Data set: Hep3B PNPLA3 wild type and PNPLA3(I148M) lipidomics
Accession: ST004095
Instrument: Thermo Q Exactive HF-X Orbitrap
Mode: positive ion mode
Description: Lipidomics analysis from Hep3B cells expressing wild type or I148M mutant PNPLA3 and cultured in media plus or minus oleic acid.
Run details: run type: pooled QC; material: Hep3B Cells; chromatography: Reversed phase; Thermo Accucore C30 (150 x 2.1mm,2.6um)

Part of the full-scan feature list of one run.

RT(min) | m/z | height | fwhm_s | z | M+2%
12.87 | 738.6519 | 3.8e6 | 6 | - | -
12.87 | 750.5233 | 3.4e6 | 6 | - | -
12.87 | 302.7929 | 1.2e6 | 14 | - | -
12.89 | 1146.3253 | 4.9e6 | 6 | 1 | 74
12.89 | 754.6166 | 1.6e6 | 11 | - | -
12.90 | 1000.9003 | 2.2e6 | 15 | - | -
12.92 | 1581.1662 | 3.0e6 | 18 | - | -
12.92 | 866.5886 | 2.4e6 | 10 | 1 | -
12.92 | 667.6129 | 1.1e6 | 9 | - | -
12.93 | 1562.1158 | 6.9e6 | 12 | - | -
12.93 | 816.5764 | 5.0e6 | 27 | - | -
12.93 | 1486.0842 | 2.9e6 | 13 | 1 | -
12.95 | 1578.1482 | 5.3e6 | 10 | 1 | 95
12.95 | 772.5632 | 4.6e6 | 6 | - | -
12.95 | 1564.1228 | 2.9e6 | 13 | - | -
12.95 | 1005.8555 | 1.7e6 | 8 | 1 | -
12.95 | 800.6133 | 1.6e6 | 11 | - | -
12.95 | 1909.3731 | 1.1e6 | 4 | - | -
12.96 | 768.4873 | 5.6e6 | 9 | 1 | -
12.96 | 631.5650 | 1.8e6 | 11 | - | -
12.96 | 1908.8737 | 1.3e6 | 6 | - | -
12.97 | 1919.8781 | 2.0e6 | 3 | 2 | -
12.97 | 1940.8939 | 1.5e6 | 7 | - | -
12.97 | 1932.8811 | 1.4e6 | 4 | - | -
12.97 | 1604.1624 | 1.3e6 | 12 | 1 | -
12.97 | 1929.3985 | 1.1e6 | 8 | 2 | -
12.99 | 964.9082 | 3.0e6 | 18 | - | -
12.99 | 579.5344 | 2.4e6 | 8 | - | -
12.99 | 1502.1141 | 1.7e6 | 10 | 1 | -
13.00 | 1558.0972 | 7.7e6 | 8 | 1 | 50
13.00 | 762.3669 | 4.7e6 | 8 | - | -
13.00 | 774.8159 | 4.6e6 | 9 | - | -
13.00 | 775.8329 | 2.4e6 | 9 | - | -
13.00 | 763.3555 | 2.2e6 | 8 | - | -
13.00 | 1932.3778 | 2.0e6 | 4 | - | -
13.00 | 768.1652 | 1.8e6 | 4 | - | -
13.00 | 1517.1325 | 1.2e6 | 8 | - | -
13.00 | 341.3046 | 1.1e6 | 7 | - | -
13.02 | 792.5675 | 7.4e6 | 15 | 1 | -
13.02 | 820.5838 | 5.2e6 | 10 | 1 | 15
